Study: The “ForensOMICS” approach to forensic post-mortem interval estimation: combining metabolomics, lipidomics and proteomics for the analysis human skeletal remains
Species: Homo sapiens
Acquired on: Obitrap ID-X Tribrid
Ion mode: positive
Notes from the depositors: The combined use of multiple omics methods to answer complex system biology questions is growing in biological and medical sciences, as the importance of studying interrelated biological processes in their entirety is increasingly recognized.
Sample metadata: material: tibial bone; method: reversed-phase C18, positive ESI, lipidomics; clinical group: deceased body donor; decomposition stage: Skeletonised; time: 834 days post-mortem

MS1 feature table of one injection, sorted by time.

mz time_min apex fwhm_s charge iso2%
761.5465 5.69 2.6e5 19 - -
553.3900 5.70 8.7e5 5 1 -
879.6117 5.70 6.9e5 5 - -
624.5563 5.70 4.9e5 7 - -
1096.7927 5.70 4.4e5 6 - -
1140.8183 5.70 4.1e5 8 - -
583.4100 5.70 3.7e5 9 - -
677.5595 5.70 2.8e5 6 1 -
685.5643 5.70 2.8e5 7 - -
837.0905 5.70 2.7e5 13 - -
766.6406 5.70 2.6e5 7 1 -
631.6142 5.70 2.5e5 6 1 -
718.5291 5.70 2.3e5 11 - -
467.4141 5.70 2.3e5 5 - -
921.6909 5.70 2.3e5 19 - -
592.4610 5.72 2.4e5 5 - -
626.5708 5.72 2.3e5 6 - -
836.5886 5.72 4.8e5 27 - -
544.4939 5.72 3.4e5 7 1 -
396.3843 5.85 3.2e5 5 - -
1124.8235 5.86 7.9e5 3 - -
1036.7715 5.86 7.7e5 4 - -
901.6248 5.86 7.2e5 4 - -
798.6088 5.86 6.9e5 5 1 -
1168.8496 5.86 6.2e5 4 1 36
843.5831 5.86 6.2e5 5 - -
1052.7661 5.86 5.1e5 3 1 -
964.7139 5.86 5.0e5 4 - -
716.5527 5.86 4.8e5 7 1 -
949.7221 5.86 4.5e5 4 - -
728.5882 5.86 4.4e5 7 - -
1140.8187 5.86 4.1e5 4 - -
519.7117 5.86 4.1e5 2 - -
547.5201 5.86 3.9e5 5 - -
457.3220 5.86 3.8e5 4 - -
923.6380 5.86 3.6e5 4 - -
695.5101 5.86 3.6e5 3 2 -
582.4730 5.86 3.5e5 4 - -
1184.8456 5.86 3.4e5 4 - -
733.5510 5.86 3.2e5 16 - -
668.9839 5.86 3.2e5 5 - -
504.3680 5.86 3.0e5 2 3 -
492.3959 5.86 2.9e5 6 - -
1097.7965 5.86 2.8e5 4 - -
775.5318 5.86 2.8e5 4 1 -
608.0983 5.86 2.7e5 3 - -
686.5054 5.86 2.6e5 4 1 -
548.5237 5.86 2.6e5 3 - -
849.5986 5.86 2.5e5 3 - -
1080.7976 5.87 5.6e5 4 1 -
656.5939 5.87 5.1e5 6 1 -
968.1664 5.87 2.7e5 4 - -
633.5177 5.88 5.6e5 6 1 -
611.5360 5.88 4.5e5 5 1 -
524.7091 5.88 3.8e5 4 - -
690.9967 5.88 3.2e5 16 - -
783.5682 5.90 2.3e5 10 - -
902.1269 5.92 5.9e5 7 - -
746.5261 5.92 3.7e5 7 - -
730.5253 5.93 5.5e5 6 1 -
768.5987 5.93 4.8e5 5 1 -
782.5694 5.93 2.8e5 6 - -
745.5229 5.93 2.7e5 5 - -
676.5654 5.93 2.6e5 7 1 -
582.3480 5.93 2.3e5 4 - -
548.7281 5.99 8.1e5 12 - -
778.6414 5.99 5.1e5 6 1 -
780.6554 6.00 4.0e5 3 1 -
1081.8650 6.00 3.1e5 6 - -
426.4313 6.01 2.9e5 5 - -
1080.8620 6.03 4.1e5 6 - -
740.0383 6.03 2.5e5 19 - -
512.5190 6.06 4.8e5 6 - -
566.4781 6.06 3.6e5 5 1 -
527.5148 6.06 3.6e5 6 - -
1052.8301 6.06 3.0e5 6 - -
616.5872 6.06 2.7e5 5 - -
779.0486 6.06 2.7e5 6 - -
769.5814 6.06 2.6e5 5 1 -
593.5116 6.06 2.4e5 3 - -
592.7543 6.10 6.8e5 21 - -
799.5576 6.11 1.1e6 9 2 -
557.9152 6.11 1.0e6 70 - -
563.0689 6.11 9.9e5 16 - -
510.4369 6.11 9.9e5 4 1 -
628.4996 6.11 9.0e5 5 - -
776.5731 6.11 7.9e5 11 - -
483.3768 6.11 7.8e5 11 1 -
672.4899 6.11 7.1e5 12 1 -
682.9995 6.11 6.9e5 16 - -
554.4630 6.11 6.7e5 5 1 -
721.5816 6.11 5.5e5 6 1 -
524.3751 6.11 5.2e5 16 - -
866.0980 6.11 5.0e5 3 - -
554.0596 6.11 5.0e5 7 - -
880.6150 6.11 4.8e5 12 - -
436.3639 6.11 4.5e5 7 1 -
539.0500 6.11 4.5e5 4 - -
738.6106 6.11 4.4e5 5 1 27
651.1219 6.11 4.4e5 2 - -
